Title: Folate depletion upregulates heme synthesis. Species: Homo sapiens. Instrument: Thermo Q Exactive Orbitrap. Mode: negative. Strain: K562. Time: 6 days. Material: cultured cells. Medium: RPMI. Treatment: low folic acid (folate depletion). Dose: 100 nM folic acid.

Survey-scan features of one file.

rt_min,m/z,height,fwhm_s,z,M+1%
3.57,237.051,7.5e4,15,-,-
3.59,458.094,8.0e4,22,-,-
3.59,343.031,8.0e4,22,-,-
3.61,285.073,7.5e5,19,-,-
3.61,334.078,7.0e5,15,1,16
3.61,81.046,6.9e5,11,-,-
3.61,345.046,5.8e5,14,1,12
3.61,305.051,5.7e5,19,-,-
3.61,355.031,5.5e5,11,1,15
3.61,171.139,3.4e5,71,-,-
3.61,249.025,3.3e5,11,-,-
3.61,392.084,3.2e5,13,1,16
3.61,136.060,2.1e5,30,-,-
3.61,177.022,2.0e5,22,-,-
3.61,341.051,1.8e5,12,-,-
3.61,299.088,1.8e5,31,-,-
3.61,208.025,1.7e5,24,-,-
3.61,85.029,1.4e5,39,-,-
3.61,287.088,1.3e5,16,-,-
3.61,246.062,1.2e5,18,-,-
3.61,116.959,1.2e5,63,-,-
3.61,239.067,1.2e5,12,-,-
3.61,191.083,1.0e5,13,-,-
3.61,301.056,9.7e4,18,-,-
3.61,259.064,9.5e4,15,-,-
3.61,283.093,9.4e4,22,-,-
3.61,291.072,9.1e4,13,-,-
3.63,367.052,3.7e5,25,1,11
3.63,313.067,2.5e5,25,-,-
3.65,228.051,7.9e5,18,1,10
3.65,209.056,3.9e5,24,-,-
3.65,195.030,2.7e5,24,-,-
3.65,241.046,2.4e5,22,-,-
3.65,203.056,2.2e5,17,-,-
3.65,84.009,2.1e5,19,-,-
3.65,335.026,1.9e5,16,-,-
3.65,361.041,1.8e5,16,1,5
3.65,154.051,1.4e5,50,-,-
3.65,362.073,1.3e5,14,-,-
3.65,178.026,1.2e5,13,-,-
3.65,248.973,1.0e5,25,-,-
3.65,260.077,8.0e4,22,-,-
3.65,398.073,7.9e4,15,-,-
3.68,184.062,3.7e5,22,-,-
3.68,253.083,2.2e5,16,-,-
3.68,155.035,1.3e5,28,-,-
3.68,306.083,8.7e4,6,-,-
3.68,369.057,7.7e4,25,-,-
3.68,326.088,7.6e4,6,-,-
3.72,213.040,8.0e5,26,1,11
3.72,144.030,5.1e5,6,-,-
3.72,166.051,2.3e5,22,-,-
3.72,289.020,1.8e5,16,-,-
3.72,203.002,1.6e5,13,-,-
3.72,96.977,1.5e5,52,-,-
3.72,370.078,8.8e4,13,-,-
3.72,250.144,7.5e4,17,-,-
3.72,356.073,7.4e4,19,-,-
3.75,204.051,4.8e5,28,-,-
3.75,125.995,3.4e5,15,-,-
3.75,371.026,2.7e5,16,1,13
3.75,185.036,2.4e5,17,-,-
3.75,95.980,2.3e5,67,-,-
3.75,314.015,1.7e5,17,-,-
3.75,127.040,1.3e5,19,-,-
3.75,226.047,1.1e5,16,-,-
3.75,149.994,8.0e4,22,-,-
3.75,181.062,7.7e4,9,-,-
3.77,297.025,9.2e4,17,-,-
3.79,385.041,6.5e5,3,-,-
3.79,393.007,6.3e5,16,1,26
3.79,184.942,5.6e5,17,-,-
3.79,289.039,2.7e5,18,-,-
3.79,153.019,2.0e5,41,-,-
3.79,98.001,1.9e5,24,-,-
3.79,185.030,1.6e5,11,-,-
3.79,141.991,1.5e5,19,-,-
3.79,429.067,1.5e5,28,-,-
3.79,269.078,1.5e5,22,-,-
3.79,278.034,1.4e5,20,-,-
3.79,80.998,1.2e5,15,-,-
3.79,443.047,1.2e5,5,-,-
3.79,742.542,9.4e4,24,-,-
3.79,285.025,9.0e4,11,-,-
3.79,333.092,8.4e4,25,-,-
3.79,239.019,8.0e4,13,-,-
3.79,339.200,7.7e4,24,-,-
3.81,373.078,8.0e4,32,-,-
3.83,125.035,7.1e5,26,-,-
3.83,96.993,4.7e5,17,-,-
3.83,284.041,4.5e5,29,-,-
3.83,137.035,4.1e5,17,-,-
3.83,211.036,1.6e5,19,-,-
3.83,90.971,9.9e4,26,-,-
3.83,355.078,8.4e4,6,-,-
3.83,351.093,7.9e4,6,-,-
3.83,342.083,7.9e4,6,-,-
3.83,224.056,7.7e4,6,-,-
3.85,383.155,7.8e4,13,-,-
3.86,115.076,2.3e5,60,-,-
3.86,184.984,1.6e5,17,-,-
3.86,197.057,1.4e5,58,-,-
3.86,112.051,1.1e5,47,-,-
3.86,169.098,1.0e5,50,-,-
3.86,294.073,9.0e4,6,-,-
3.88,346.041,8.3e4,37,-,-
3.90,289.101,4.4e5,31,1,18
3.90,385.041,3.8e5,5,-,-
3.90,185.078,3.2e5,13,-,-
3.90,215.067,3.1e5,17,-,-
3.90,307.067,3.0e5,39,-,-
3.90,152.035,2.8e5,15,-,-
3.90,124.004,2.8e5,11,-,-
3.90,428.045,2.2e5,13,-,-
3.90,184.988,1.9e5,15,-,-
3.90,220.179,1.5e5,11,-,-
3.90,376.089,1.4e5,25,-,-
3.90,139.051,1.3e5,39,-,-
3.90,178.014,1.3e5,19,-,-
3.90,415.052,1.3e5,6,-,-
3.90,193.062,1.2e5,22,-,-
3.90,331.078,1.1e5,23,-,-
3.90,239.067,9.6e4,6,-,-
3.90,258.069,9.6e4,37,-,-
3.90,168.082,9.4e4,17,-,-
3.90,399.068,9.2e4,25,-,-
3.90,83.014,8.3e4,26,-,-
3.90,269.041,7.6e4,22,-,-
3.93,185.022,4.4e5,22,-,-
3.93,348.057,4.3e5,32,-,-
3.93,188.020,3.2e5,24,-,-
3.93,210.002,2.2e5,22,-,-
3.93,421.110,1.7e5,40,-,-
3.93,172.061,1.2e5,11,-,-
3.93,463.082,1.2e5,15,-,-
3.93,333.046,1.2e5,52,-,-
3.93,248.973,1.1e5,10,-,-
3.93,170.046,9.0e4,19,-,-
3.93,249.025,8.3e4,20,-,-
3.97,282.025,3.0e5,18,-,-
3.97,289.056,3.0e5,36,1,17
3.97,200.056,2.5e5,28,-,-
3.97,473.068,1.6e5,11,1,7
3.97,129.030,1.4e5,22,-,-
3.97,255.062,1.3e5,35,-,-
3.97,259.057,1.3e5,24,-,-
3.97,146.018,1.0e5,15,-,-
3.97,257.077,9.9e4,53,-,-
3.97,367.031,9.8e4,14,-,-
3.97,382.078,8.3e4,4,-,-
4.01,100.040,7.8e5,28,-,-
4.01,115.003,3.5e5,19,-,-
4.01,314.052,2.4e5,20,1,12
4.01,274.028,1.8e5,23,1,18
4.01,103.040,1.4e5,26,-,-
4.01,402.068,1.1e5,27,-,-
4.01,161.028,1.1e5,24,-,-
4.01,287.004,1.0e5,16,-,-
4.01,129.092,9.3e4,19,-,-
4.01,290.051,8.1e4,29,-,-
4.01,468.099,7.7e4,11,-,-
4.01,200.039,7.5e4,24,-,-
4.03,287.052,3.8e5,15,1,13
4.04,261.061,3.2e5,27,-,-
4.04,133.051,2.8e5,26,-,-
4.04,420.078,2.3e5,25,-,-
4.04,263.041,1.7e5,24,-,-
4.04,227.201,1.6e5,12,-,-
4.04,116.035,1.1e5,28,-,-
4.04,139.999,1.0e5,19,-,-
4.04,201.024,8.5e4,26,-,-
4.04,342.096,7.7e4,13,-,-
4.08,330.047,4.0e5,32,-,-
4.08,331.031,2.7e5,22,1,14
4.08,429.080,2.2e5,24,1,20
4.08,100.004,1.1e5,39,-,-
4.08,265.056,9.4e4,24,-,-
4.08,136.004,9.4e4,24,-,-
4.08,349.060,9.3e4,8,-,-
4.08,361.089,8.0e4,17,-,-
4.08,321.072,7.6e4,26,-,-
4.10,415.052,1.3e5,19,-,-
4.11,155.083,2.8e5,15,-,-
4.11,177.040,2.0e5,28,-,-
4.11,113.036,1.5e5,22,-,-
4.11,134.061,1.4e5,30,-,-
4.11,110.036,1.1e5,13,-,-
4.11,792.544,7.6e4,13,-,-
4.13,272.041,3.0e5,48,-,-
4.15,172.958,6.1e5,9,-,-
4.15,155.046,2.5e5,37,-,-
4.15,357.046,1.9e5,51,-,-
4.15,290.088,9.1e4,24,-,-
4.15,297.025,8.6e4,16,-,-
4.17,298.057,3.5e5,28,-,-
4.19,213.051,3.1e5,37,-,-
4.19,320.070,3.0e5,26,-,-
4.19,159.041,2.7e5,13,-,-
4.19,368.110,2.2e5,24,1,17
4.19,184.061,2.2e5,17,-,-
4.19,163.014,2.1e5,15,-,-
4.19,251.077,1.4e5,32,-,-
4.19,345.083,8.4e4,23,-,-
4.22,129.019,6.5e5,15,-,-
4.22,180.030,4.9e5,30,-,-
4.22,219.014,3.2e5,22,-,-
4.22,139.015,1.4e5,22,-,-
4.22,240.012,1.2e5,16,-,-
4.22,353.099,1.1e5,34,-,-
4.22,164.035,1.1e5,26,-,-
4.22,367.105,9.8e4,9,-,-
4.22,361.041,8.2e4,28,-,-
4.22,249.051,8.1e4,15,-,-
4.22,257.041,7.8e4,20,-,-
4.22,322.104,7.6e4,26,-,-
4.26,231.051,7.3e5,23,1,10
4.26,75.006,2.9e5,9,-,-
4.26,102.999,1.3e5,13,-,-
4.26,195.041,1.1e5,20,-,-
4.26,74.991,9.9e4,11,-,-
4.30,141.067,5.3e5,15,-,-
4.30,241.035,4.6e5,4,-,-
4.30,328.039,4.6e5,5,1,25
4.30,321.063,1.7e5,11,1,17
4.30,329.062,1.4e5,38,1,21
4.30,862.587,1.4e5,15,-,-
4.30,359.073,9.1e4,15,-,-
4.30,443.046,8.8e4,20,-,-
4.30,413.036,7.7e4,13,-,-
4.33,142.996,3.5e5,19,-,-
4.33,179.054,2.3e5,26,-,-
4.33,103.007,1.7e5,19,-,-
4.33,75.026,1.5e5,17,-,-
4.33,71.011,1.3e5,17,-,-
4.33,313.020,1.1e5,19,-,-
4.33,227.039,8.9e4,17,-,-
4.37,166.015,9.8e4,24,-,-
4.37,189.034,9.7e4,13,-,-
4.37,433.062,9.0e4,22,-,-
4.37,340.031,8.7e4,13,-,-
4.40,232.046,4.5e5,28,-,-
4.40,75.011,4.0e5,15,-,-
4.40,439.099,3.7e5,17,1,20
4.40,75.006,3.4e5,11,-,-
4.40,350.109,3.3e5,9,1,24
4.40,263.004,1.2e5,8,-,-
4.40,146.908,1.0e5,13,-,-
4.40,364.088,8.1e4,45,-,-
4.40,347.073,8.0e4,9,-,-
4.40,863.589,7.8e4,19,-,-
4.42,253.046,3.2e5,43,-,-
4.44,269.030,6.6e5,10,1,9
4.44,192.051,6.3e5,13,-,-
4.44,271.057,5.5e5,10,1,12
4.44,132.012,4.7e5,13,-,-
4.44,251.041,2.3e5,9,-,-
4.44,159.030,2.0e5,28,-,-
4.44,228.015,1.8e5,12,-,-
4.44,169.062,1.6e5,30,-,-
4.44,191.019,1.5e5,13,-,-
4.44,261.025,1.4e5,44,-,-
4.44,315.036,1.1e5,80,-,-
4.44,294.073,1.0e5,19,-,-
4.44,203.056,9.6e4,9,-,-
4.44,88.988,9.5e4,26,-,-
4.44,232.924,9.5e4,6,-,-
4.44,370.078,8.3e4,23,-,-
4.46,352.125,1.6e5,6,-,-
4.48,360.111,7.6e5,7,1,16
4.48,101.024,6.6e5,35,-,-
4.48,206.067,6.2e5,26,-,-
4.48,357.075,5.2e5,7,1,30
4.48,386.969,3.4e5,8,-,-
4.48,265.002,3.2e5,6,-,-
4.48,319.048,2.4e5,6,-,-
4.48,242.067,2.4e5,56,-,-
4.48,356.078,2.0e5,6,-,-
4.48,359.115,1.9e5,7,-,-
4.48,354.046,1.7e5,12,1,10
4.48,330.083,1.7e5,12,-,-
4.48,396.057,1.7e5,12,1,10
4.48,240.085,1.6e5,10,-,-
4.48,214.072,1.5e5,19,-,-
4.48,171.030,1.4e5,48,-,-
4.48,146.082,1.4e5,13,-,-
4.48,343.078,1.3e5,12,-,-
4.48,231.032,1.3e5,5,-,-
4.48,303.083,1.1e5,16,-,-
4.48,312.035,1.1e5,12,-,-
4.48,292.067,1.1e5,22,-,-
4.48,345.094,1.1e5,23,-,-
4.48,332.976,1.0e5,9,-,-
4.48,338.052,9.2e4,10,-,-
4.48,254.998,8.0e4,11,-,-
4.48,427.133,8.0e4,10,-,-
4.48,419.047,7.6e4,6,-,-
4.48,341.062,7.4e4,11,-,-
4.49,425.003,7.9e5,4,1,15
4.49,373.104,3.6e5,15,1,33
4.49,363.074,3.1e5,9,1,23
4.49,363.037,2.1e5,6,-,-
4.49,380.005,1.3e5,6,-,-
4.49,361.059,9.2e4,15,-,-
4.51,99.009,7.9e5,17,-,-
4.51,332.062,4.5e5,41,1,22
4.51,288.041,4.4e5,11,-,-
4.51,230.030,4.4e5,11,-,-
4.51,318.083,3.8e5,82,-,-
4.51,135.030,3.2e5,9,-,-
4.51,477.069,3.0e5,7,1,35
4.51,217.035,2.9e5,54,-,-
4.51,149.045,2.7e5,17,-,-
4.51,73.029,2.6e5,15,-,-
4.51,342.045,2.3e5,11,-,-
4.51,260.041,2.1e5,16,-,-
4.51,424.036,2.0e5,7,-,-
4.51,281.041,1.9e5,13,-,-
4.51,329.032,1.5e5,9,-,-
4.51,127.023,1.5e5,11,-,-
4.51,322.077,1.5e5,12,-,-
4.51,88.040,1.5e5,13,-,-
4.51,332.043,1.3e5,7,-,-
4.51,291.053,1.3e5,10,-,-
4.51,288.053,1.3e5,11,-,-
4.51,139.051,1.2e5,28,-,-
4.51,218.067,1.0e5,11,-,-
4.51,101.005,1.0e5,9,-,-
4.51,305.062,9.7e4,12,-,-
4.51,296.041,9.6e4,15,-,-
4.51,154.051,9.5e4,9,-,-
4.51,476.072,8.9e4,7,-,-
4.51,355.078,8.0e4,14,-,-
4.51,386.073,7.7e4,13,-,-
4.53,307.112,4.0e5,18,1,22
4.53,228.126,1.6e5,10,-,-
4.55,432.078,7.3e5,34,1,20
4.55,168.030,4.7e5,19,-,-
4.55,374.073,3.9e5,17,-,-
4.55,110.976,3.7e5,11,-,-
4.55,183.041,2.3e5,39,-,-
4.55,163.051,1.9e5,17,-,-
4.55,387.057,1.9e5,15,-,-
4.55,263.041,1.6e5,10,-,-
4.55,392.083,1.6e5,12,-,-
4.55,291.072,1.4e5,19,-,-
4.55,369.057,1.2e5,16,-,-
4.55,323.062,1.1e5,29,-,-
4.55,389.084,9.7e4,17,-,-
4.55,243.051,9.6e4,9,-,-
4.55,348.074,9.2e4,10,-,-
4.55,243.014,8.9e4,25,-,-
4.55,465.050,8.8e4,6,-,-
4.55,166.051,8.4e4,17,-,-
4.55,381.046,8.3e4,6,-,-
4.55,443.094,8.1e4,17,-,-
4.55,639.092,7.7e4,13,-,-
4.55,441.115,7.6e4,47,-,-
4.57,430.060,3.2e5,13,1,20
4.58,186.052,6.5e5,15,-,-
4.58,144.030,4.8e5,19,-,-
4.58,115.070,4.5e5,13,-,-
4.58,112.004,3.5e5,19,-,-
4.58,154.015,3.1e5,37,-,-
4.58,358.041,2.3e5,16,1,27
4.58,184.062,2.2e5,15,-,-
4.58,317.051,2.2e5,18,-,-
4.58,350.073,1.8e5,21,-,-
4.58,285.025,1.6e5,17,-,-
4.58,229.083,1.5e5,9,-,-
4.58,303.053,1.1e5,13,-,-
4.58,414.068,9.8e4,13,-,-
4.58,302.088,8.9e4,17,-,-
4.58,183.017,8.8e4,9,-,-
4.58,360.094,8.5e4,15,-,-
4.58,224.067,8.3e4,12,-,-
4.58,243.026,8.1e4,10,-,-
4.58,239.020,8.0e4,13,-,-
4.58,313.057,7.9e4,27,-,-
4.58,387.104,7.9e4,9,-,-
4.58,389.036,7.6e4,6,-,-
4.58,299.052,7.6e4,19,-,-
4.58,427.061,7.5e4,17,-,-
4.58,123.056,7.5e4,9,-,-
4.60,393.046,3.4e5,16,1,21
4.60,301.068,1.1e5,37,-,-
4.62,174.041,7.4e5,26,-,-
4.62,208.023,6.9e5,19,-,-
4.62,304.067,5.8e5,17,1,13
4.62,199.072,5.8e5,17,-,-
4.62,356.062,5.5e5,12,1,20
4.62,430.099,4.4e5,24,1,19
4.62,241.083,4.1e5,19,-,-
4.62,194.530,3.9e5,22,-,-
4.62,307.031,3.2e5,16,-,-
4.62,342.097,2.9e5,22,-,-
4.62,70.030,2.8e5,11,-,-
4.62,413.082,2.5e5,19,-,-
4.62,459.087,2.3e5,13,1,26
4.62,326.050,2.2e5,15,-,-
4.62,685.204,2.0e5,27,-,-
